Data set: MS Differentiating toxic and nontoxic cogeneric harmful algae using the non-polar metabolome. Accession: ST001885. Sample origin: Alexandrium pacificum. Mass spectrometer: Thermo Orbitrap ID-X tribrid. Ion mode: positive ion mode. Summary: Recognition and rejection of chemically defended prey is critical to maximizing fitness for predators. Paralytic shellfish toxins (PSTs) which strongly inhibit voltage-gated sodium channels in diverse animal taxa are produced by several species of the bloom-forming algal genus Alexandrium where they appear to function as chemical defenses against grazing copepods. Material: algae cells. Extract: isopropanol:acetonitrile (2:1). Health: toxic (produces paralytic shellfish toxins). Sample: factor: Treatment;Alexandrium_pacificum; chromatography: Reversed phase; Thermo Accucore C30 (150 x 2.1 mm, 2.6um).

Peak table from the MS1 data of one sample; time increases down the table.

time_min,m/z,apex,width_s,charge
9.25,1712.302,4.1e5,5,1
9.26,906.840,7.3e5,3,-
9.26,988.927,4.4e5,3,-
9.28,1617.449,7.7e5,3,1
9.28,906.847,6.0e5,3,-
9.28,1405.251,4.8e5,3,1
9.29,928.833,3.3e6,4,1
9.29,808.776,1.1e6,4,1
9.29,934.880,5.5e5,4,1
9.30,1739.601,1.1e6,3,1
9.30,1125.981,7.3e5,5,-
9.30,907.852,6.4e5,4,1
9.30,778.765,4.7e5,4,1
9.30,920.864,3.9e5,4,1
9.30,899.746,3.8e5,4,1
9.30,1080.895,2.3e6,4,1
9.30,922.880,1.8e6,5,1
9.30,936.896,1.4e6,5,1
9.30,1032.911,9.2e5,3,1
9.30,910.823,6.6e5,4,1
9.30,862.823,5.8e5,3,1
9.30,1713.585,4.4e5,3,1
9.31,857.757,1.5e6,4,1
9.31,1159.000,6.6e5,5,1
9.33,806.796,1.3e6,4,1
9.33,938.854,7.3e5,4,1
9.33,890.890,6.6e5,4,1
9.33,1079.919,4.4e5,4,1
9.33,1020.917,4.4e5,4,1
9.33,1133.042,4.1e5,4,-
9.34,1148.979,2.6e6,10,1
9.34,1048.948,2.1e6,4,1
9.34,962.854,1.2e6,3,1
9.34,1127.919,1.1e6,14,1
9.34,1074.963,1.1e6,7,1
9.34,876.875,8.1e5,4,1
9.34,1053.903,7.2e5,4,1
9.34,1090.990,5.8e5,4,1
9.34,1154.938,5.1e5,8,-
9.34,1119.026,4.4e5,4,1
9.34,994.901,3.7e5,4,1
9.35,1395.266,1.3e6,3,1
9.35,974.911,1.3e6,3,1
9.35,706.650,8.8e5,4,1
9.35,909.788,8.8e5,4,1
9.35,988.927,6.8e5,4,1
9.36,1251.026,5.8e5,6,1
9.36,1016.901,5.4e5,3,1
9.36,1207.058,4.7e5,14,1
9.36,1046.932,3.9e5,3,1
9.37,1184.958,2.0e6,4,1
9.38,1193.042,6.9e5,15,1
9.39,1185.016,7.0e5,5,1
9.39,1105.935,4.6e5,4,1
9.40,1100.979,2.2e6,4,1
9.40,1174.995,1.1e6,12,1
9.41,940.869,2.7e6,3,1
9.41,1010.948,5.5e5,3,1
9.41,1277.042,4.4e5,6,1
9.42,1006.880,2.8e6,4,1
9.42,1072.948,1.8e6,4,1
9.42,1129.934,1.2e6,5,1
9.42,1195.057,8.7e5,6,1
9.42,1209.073,7.7e5,5,1
9.42,892.833,4.1e5,3,1
9.42,1014.943,1.1e6,4,1
9.42,906.885,1.0e6,4,1
9.42,1050.943,9.2e5,4,1
9.42,985.820,9.1e5,4,1
9.42,935.804,8.9e5,4,1
9.42,1203.026,8.4e5,5,1
9.42,1064.958,7.7e5,4,1
9.42,1181.966,6.8e5,4,1
9.42,1247.089,4.2e5,8,1
9.43,954.849,3.3e6,4,1
9.43,1098.964,1.8e6,7,1
9.43,1000.927,1.3e6,4,1
9.43,934.916,1.2e6,3,1
9.43,960.932,9.0e5,3,1
9.43,920.901,9.0e5,3,1
9.43,841.762,7.9e5,3,1
9.43,974.948,7.3e5,4,1
9.43,537.524,5.6e5,4,1
9.43,895.809,5.2e5,3,1
9.43,1180.021,4.7e5,3,-
9.43,1261.104,4.4e5,3,1
9.43,313.274,4.1e5,3,-
9.43,1211.031,3.8e5,4,1
9.44,880.870,1.3e6,4,1
9.44,815.747,1.2e6,3,1
9.44,894.885,1.1e6,3,1
9.44,948.932,8.2e5,4,1
9.44,869.794,5.6e5,4,1
9.45,1253.041,4.3e5,4,1
9.45,1037.851,3.8e5,3,1
9.46,1303.058,6.6e5,4,1
9.46,1235.089,6.2e5,4,1
9.47,1155.950,1.1e6,5,1
9.47,1221.073,9.3e5,5,1
9.47,1201.010,4.5e5,8,1
